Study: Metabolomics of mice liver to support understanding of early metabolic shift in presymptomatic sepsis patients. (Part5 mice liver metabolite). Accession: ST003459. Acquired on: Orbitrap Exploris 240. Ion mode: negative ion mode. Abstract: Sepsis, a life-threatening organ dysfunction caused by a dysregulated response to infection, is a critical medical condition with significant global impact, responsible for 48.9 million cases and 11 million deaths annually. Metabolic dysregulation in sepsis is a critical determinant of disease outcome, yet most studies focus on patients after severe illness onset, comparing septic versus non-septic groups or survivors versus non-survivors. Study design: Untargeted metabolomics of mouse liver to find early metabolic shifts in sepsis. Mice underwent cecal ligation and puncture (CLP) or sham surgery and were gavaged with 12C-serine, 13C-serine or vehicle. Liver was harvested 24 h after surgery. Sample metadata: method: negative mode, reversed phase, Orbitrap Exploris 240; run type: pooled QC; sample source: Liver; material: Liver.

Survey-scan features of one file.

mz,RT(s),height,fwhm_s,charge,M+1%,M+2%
686.675,3,6.7e4,5,-,-,-
474.760,3,4.3e4,17,-,-,-
555.721,4,1.4e5,11,-,-,-
304.909,4,4.0e4,9,-,-,-
556.720,5,2.7e5,14,-,-,-
409.791,6,4.5e4,9,-,-,-
705.649,6,4.5e4,7,-,-,-
130.944,6,4.0e4,5,-,-,-
273.838,6,3.5e4,19,-,-,-
656.714,6,1.2e5,5,-,-,-
116.929,6,1.1e5,6,-,-,-
611.717,6,1.0e5,5,-,-,-
498.785,6,5.1e4,7,-,-,-
675.653,6,4.8e4,9,-,-,-
333.866,6,3.6e4,6,-,-,-
147.939,7,1.4e5,12,-,-,-
552.724,7,1.0e5,11,-,-,-
511.793,7,1.0e5,5,-,-,-
376.851,7,4.1e4,9,-,-,-
451.808,7,4.0e4,8,-,-,-
291.872,7,3.9e4,11,-,-,-
497.788,7,3.8e4,7,-,-,-
143.952,7,3.8e4,8,-,-,-
279.861,7,3.5e4,10,-,-,-
494.790,8,1.2e5,7,-,-,-
349.867,8,1.0e5,6,-,-,-
100.933,8,1.0e5,9,-,-,-
465.787,8,8.6e4,7,-,-,-
303.830,8,6.9e4,21,-,-,-
449.792,8,5.6e4,6,-,-,-
297.868,8,4.4e4,17,-,-,-
566.719,8,4.1e4,9,-,-,-
496.790,8,4.0e4,5,-,-,-
298.835,8,2.4e5,12,1,13,-
408.788,8,2.1e5,11,-,-,-
252.829,8,1.9e5,11,-,-,-
264.874,8,1.7e5,9,1,17,32
306.868,8,1.5e5,8,-,-,-
362.875,8,1.2e5,11,1,35,-
310.865,8,8.7e4,11,-,-,-
316.870,8,7.3e4,6,-,-,-
321.842,8,6.9e4,10,-,-,-
321.872,8,6.6e4,5,-,-,-
103.949,8,6.2e4,10,-,-,-
146.946,8,5.8e4,9,-,-,-
307.867,8,5.1e4,9,-,-,-
406.793,8,4.8e4,9,-,-,-
278.874,8,3.8e4,9,-,-,-
280.869,9,2.5e5,9,-,-,-
188.942,9,5.8e4,7,-,-,-
218.868,9,5.7e4,9,-,-,-
270.840,9,4.0e4,11,-,-,-
283.867,10,9.2e4,11,-,-,-
108.936,10,4.9e4,15,-,-,-
476.818,10,4.9e4,11,-,-,-
411.787,11,9.7e4,17,1,31,-
184.957,11,8.7e4,15,-,-,-
259.841,11,3.5e4,19,-,-,-
330.887,12,1.1e5,17,1,23,-
257.843,12,9.1e4,19,-,-,-
301.833,13,1.9e5,20,-,-,-
100.904,13,1.2e5,19,-,-,-
102.902,14,9.0e4,15,-,-,-
314.860,14,7.3e4,13,-,-,-
93.947,14,3.5e4,11,-,-,-
142.897,14,5.1e4,16,-,-,-
304.831,14,5.0e4,14,-,-,-
565.727,14,3.6e4,21,-,-,-
100.905,15,2.0e5,17,-,-,-
121.913,15,1.0e5,24,-,-,-
413.787,15,3.5e4,19,-,-,-
123.911,16,4.8e4,21,-,-,-
419.795,16,6.3e4,21,-,-,-
159.887,16,6.1e4,37,-,-,-
198.803,17,4.4e4,18,-,-,-
199.936,18,7.8e4,41,-,-,-
196.805,18,3.6e4,14,-,-,-
347.864,20,8.1e4,17,-,-,-
138.860,20,6.4e4,49,-,-,-
172.937,20,4.6e4,34,-,-,-
564.728,20,3.6e4,33,-,-,-
346.865,20,6.2e4,47,-,-,-
344.866,21,2.6e5,53,-,-,-
234.761,21,7.7e4,37,-,-,-
418.797,21,5.5e4,35,-,-,-
161.885,21,4.6e4,33,-,-,-
196.941,22,1.2e5,42,-,-,-
168.946,22,4.4e4,42,-,-,-
200.933,22,9.0e4,50,-,-,-
142.947,23,6.1e4,35,-,-,-
345.868,23,5.2e4,41,-,-,-
343.870,23,3.7e4,51,-,-,-
154.947,25,1.7e5,51,-,-,-
270.866,25,5.4e4,41,-,-,-
197.940,25,1.1e5,43,-,-,-
232.764,25,1.0e5,38,-,-,-
230.766,26,7.4e4,33,-,-,-
159.869,29,1.0e5,49,-,-,-
416.797,32,1.0e5,50,-,-,-
463.794,37,7.2e4,37,-,-,-
315.864,39,4.6e4,37,-,-,-
511.793,43,1.1e5,36,1,28,-
465.787,43,9.8e4,38,-,-,-
461.794,43,7.3e4,40,-,-,-
133.907,43,4.0e4,22,-,-,-
274.859,43,5.6e4,36,1,17,-
496.791,43,4.3e4,38,-,-,-
116.929,44,1.3e5,27,-,-,-
123.902,48,7.8e4,25,-,-,-
116.928,49,1.3e5,5,-,-,-
453.786,49,6.2e4,37,-,-,-
656.715,51,8.2e4,36,1,32,-
219.863,51,5.7e4,26,-,-,-
348.859,53,1.3e5,47,-,-,-
339.838,54,4.8e4,28,-,-,-
231.871,55,7.7e4,39,-,-,-
215.926,55,4.6e4,43,-,-,-
285.909,55,3.8e4,38,-,-,-
178.880,56,6.6e4,49,-,-,-
128.878,57,1.9e5,16,-,-,-
334.838,57,1.5e5,40,-,-,-
187.861,57,1.2e5,6,-,-,-
219.845,57,1.1e5,32,-,-,-
210.884,57,9.1e4,49,-,-,-
189.858,57,8.1e4,6,-,-,-
248.887,57,7.7e4,7,-,-,-
141.868,57,3.7e4,7,-,-,-
229.874,58,2.1e5,39,-,-,-
183.848,58,9.3e4,7,-,-,-
238.858,58,6.8e4,7,-,-,-
149.887,58,6.7e4,11,-,-,-
212.882,58,6.6e4,47,-,-,-
185.845,58,6.1e4,7,-,-,-
336.836,58,6.0e4,8,-,-,-
246.965,58,4.8e4,8,-,-,-
161.850,58,4.7e4,24,-,-,-
275.880,58,3.8e4,37,-,-,-
260.837,58,3.8e4,7,-,-,-
130.875,58,3.7e4,8,-,-,-
240.855,58,3.7e4,7,-,-,-
205.840,59,1.3e5,22,-,-,-
207.837,59,1.2e5,23,-,-,-
221.842,59,7.4e4,32,-,-,-
187.874,59,6.1e4,27,-,-,-
163.847,59,5.4e4,24,-,-,-
189.870,59,4.2e4,27,-,-,-
129.867,59,4.0e4,29,-,-,-
123.878,59,4.0e4,5,-,-,-
199.899,60,1.1e5,34,-,-,-
123.902,60,9.9e4,13,-,-,-
153.913,60,8.1e4,32,-,-,-
248.904,60,6.9e4,8,-,-,-
223.902,60,6.6e4,23,-,-,-
220.909,60,5.4e4,6,-,-,-
133.907,60,5.1e4,16,-,-,-
238.875,60,4.5e4,16,-,-,-
148.879,60,3.7e4,13,-,-,-
143.884,60,3.6e4,12,-,-,-
294.880,60,2.7e5,5,1,23,46
163.941,60,2.3e5,28,-,-,-
320.886,60,1.9e5,4,-,-,-
179.936,60,1.6e5,33,-,-,-
317.887,60,1.1e5,4,1,18,-
143.935,60,1.1e5,8,-,-,-
233.930,60,1.1e5,30,-,-,-
303.913,60,6.4e4,5,-,-,-
312.917,60,6.1e4,4,-,-,-
450.841,60,6.0e4,4,-,-,-
205.936,60,5.0e4,6,-,-,-
103.920,60,4.9e4,19,-,-,-
297.877,60,4.6e4,4,-,-,-
117.936,60,4.3e4,6,-,-,-
161.926,60,4.1e4,7,-,-,-
402.917,61,2.1e5,3,1,26,33
312.903,61,2.0e5,3,-,-,-
314.900,61,1.5e5,3,-,-,-
418.891,61,1.4e5,3,1,27,39
434.867,61,1.4e5,4,1,20,24
101.941,61,1.3e5,42,-,-,-
386.939,61,1.3e5,3,-,-,-
289.949,61,1.2e5,3,1,26,-
144.904,61,1.1e5,4,-,-,-
275.906,61,1.0e5,4,-,-,-
154.933,61,1.0e5,3,-,-,-
276.876,61,9.9e4,2,1,24,54
110.943,61,9.8e4,4,-,-,-
316.898,61,9.3e4,2,-,-,-
178.949,61,8.4e4,3,-,-,-
260.919,61,8.2e4,4,-,-,-
274.879,61,8.0e4,3,-,-,-
276.914,61,7.5e4,4,-,-,-
307.907,61,7.2e4,3,-,-,-
340.946,61,6.9e4,3,-,-,-
100.914,61,6.4e4,3,-,-,-
532.873,61,6.3e4,3,-,-,-
548.848,61,6.1e4,3,-,-,-
302.914,61,5.9e4,4,-,-,-
387.940,61,5.8e4,3,-,-,-
102.911,61,5.6e4,4,-,-,-
306.829,61,5.6e4,4,-,-,-
